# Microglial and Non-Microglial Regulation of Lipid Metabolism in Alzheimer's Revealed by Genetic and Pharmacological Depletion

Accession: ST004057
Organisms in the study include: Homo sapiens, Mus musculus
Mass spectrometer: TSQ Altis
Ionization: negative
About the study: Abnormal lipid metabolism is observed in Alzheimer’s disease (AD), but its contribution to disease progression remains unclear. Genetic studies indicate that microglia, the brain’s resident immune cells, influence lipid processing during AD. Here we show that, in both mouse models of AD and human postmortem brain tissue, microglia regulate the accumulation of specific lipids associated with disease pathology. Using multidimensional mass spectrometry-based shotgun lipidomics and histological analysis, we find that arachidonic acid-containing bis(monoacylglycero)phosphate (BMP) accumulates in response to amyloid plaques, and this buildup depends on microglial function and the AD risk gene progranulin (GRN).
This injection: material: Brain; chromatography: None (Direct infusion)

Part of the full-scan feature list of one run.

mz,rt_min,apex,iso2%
655.2,0.71,5.8e4,-
989.5,0.71,5.5e4,-
614.4,0.71,5.5e4,-
959.1,0.71,5.3e4,-
903.4,0.71,5.2e4,-
996.0,0.71,3.9e4,-
754.5,0.72,1.2e5,-
762.7,0.72,1.1e5,-
756.2,0.72,1.0e5,-
736.4,0.72,8.3e4,-
740.5,0.72,8.1e4,-
823.7,0.72,7.0e4,-
918.7,0.72,6.8e4,-
904.4,0.72,6.7e4,-
718.8,0.72,6.5e4,-
607.7,0.72,6.2e4,-
900.7,0.72,6.1e4,-
868.0,0.72,5.5e4,-
910.6,0.72,4.6e4,-
977.0,0.72,4.3e4,-
966.0,0.72,4.2e4,-
844.5,0.73,1.9e5,-
850.3,0.73,1.5e5,-
778.4,0.73,1.4e5,-
600.9,0.73,7.4e4,-
802.0,0.73,6.8e4,-
675.7,0.73,6.7e4,-
906.2,0.73,5.1e4,-
987.9,0.73,5.1e4,-
955.9,0.73,4.0e4,-
811.6,0.75,9.3e4,-
665.7,0.75,8.3e4,-
706.9,0.75,7.9e4,-
896.3,0.75,6.9e4,-
760.0,0.75,6.9e4,-
620.7,0.75,6.8e4,-
964.7,0.75,6.3e4,-
611.8,0.75,6.0e4,-
940.5,0.75,5.1e4,-
948.8,0.75,4.4e4,-
806.6,0.76,9.7e4,-
863.4,0.76,9.2e4,-
761.4,0.76,8.9e4,-
706.5,0.76,8.4e4,-
727.9,0.76,7.9e4,-
786.0,0.76,7.9e4,-
827.5,0.76,7.2e4,-
782.9,0.76,7.1e4,-
639.6,0.76,7.1e4,-
984.7,0.76,6.9e4,-
991.2,0.76,6.2e4,-
659.8,0.76,6.0e4,-
637.0,0.76,5.8e4,-
647.8,0.76,5.4e4,-
642.8,0.76,5.4e4,-
993.2,0.76,5.2e4,-
999.4,0.76,4.7e4,-
615.4,0.76,4.0e4,-
972.1,0.76,4.0e4,-
860.7,0.78,9.0e4,-
730.4,0.78,8.9e4,-
797.9,0.78,8.5e4,-
673.0,0.78,8.1e4,-
927.6,0.78,8.0e4,-
622.9,0.78,7.7e4,-
805.1,0.78,5.9e4,-
957.8,0.78,5.3e4,-
882.2,0.79,1.2e5,-
724.7,0.79,1.0e5,-
888.7,0.79,8.0e4,-
877.2,0.79,7.1e4,-
603.9,0.79,6.9e4,-
986.5,0.79,6.3e4,-
867.5,0.79,4.9e4,-
754.8,0.80,1.1e5,-
810.7,0.80,9.7e4,-
752.4,0.80,9.1e4,-
760.9,0.80,7.8e4,-
883.9,0.80,7.6e4,-
882.9,0.80,7.1e4,-
661.6,0.80,7.0e4,-
837.8,0.80,6.5e4,-
901.3,0.80,5.7e4,-
969.0,0.80,5.6e4,-
692.5,0.80,4.6e4,-
952.4,0.80,3.9e4,-
931.7,0.80,3.2e4,-
782.3,0.82,8.8e4,-
867.2,0.82,7.7e4,-
647.0,0.82,7.6e4,-
705.9,0.82,7.4e4,-
630.7,0.82,7.2e4,-
636.2,0.82,6.9e4,-
714.1,0.82,6.6e4,-
673.5,0.82,6.6e4,-
902.9,0.82,6.1e4,-
614.9,0.82,5.9e4,-
629.4,0.82,5.8e4,-
962.5,0.82,5.4e4,-
861.0,0.82,4.8e4,-
978.6,0.82,4.5e4,-
955.0,0.82,4.2e4,-
684.1,0.83,1.1e5,-
840.0,0.83,9.4e4,-
777.3,0.83,9.2e4,-
699.0,0.83,7.9e4,-
643.2,0.83,7.9e4,-
785.5,0.83,7.5e4,-
668.6,0.83,7.0e4,-
897.9,0.83,6.4e4,-
865.1,0.83,5.4e4,-
605.4,0.83,5.3e4,-
997.9,0.83,3.9e4,-
884.6,0.84,9.4e4,-
745.9,0.84,9.3e4,-
608.6,0.84,7.3e4,-
879.8,0.84,7.1e4,-
645.5,0.84,6.8e4,-
627.9,0.84,6.2e4,-
872.9,0.84,5.1e4,-
635.4,0.84,5.1e4,-
961.7,0.84,4.5e4,-
949.9,0.84,4.0e4,-
880.6,0.86,9.2e4,-
756.7,0.86,7.1e4,-
938.3,0.86,6.9e4,-
956.4,0.86,6.2e4,-
929.7,0.86,5.1e4,-
868.8,0.87,7.4e4,-
765.7,0.87,7.3e4,-
681.2,0.87,6.6e4,-
860.4,0.87,6.2e4,-
820.2,0.87,5.9e4,-
954.5,0.87,5.6e4,-
898.7,0.87,5.1e4,-
936.8,0.87,3.7e4,-
933.1,0.87,2.7e4,-
612.2,0.88,6.3e4,-
950.7,0.88,6.0e4,-
945.7,0.88,4.5e4,-
683.6,0.88,4.4e4,-
827.0,0.90,7.4e4,-
738.0,0.90,7.4e4,-
755.6,0.90,7.4e4,-
773.3,0.90,7.2e4,-
964.3,0.90,6.6e4,-
625.7,0.90,6.2e4,-
814.1,0.90,5.5e4,-
962.9,0.90,4.1e4,-
639.9,0.91,5.7e4,-
871.9,0.91,5.3e4,-
876.8,0.92,5.9e4,-
970.0,0.92,4.4e4,-
972.4,0.95,5.4e4,-
912.4,0.98,8.9e4,-
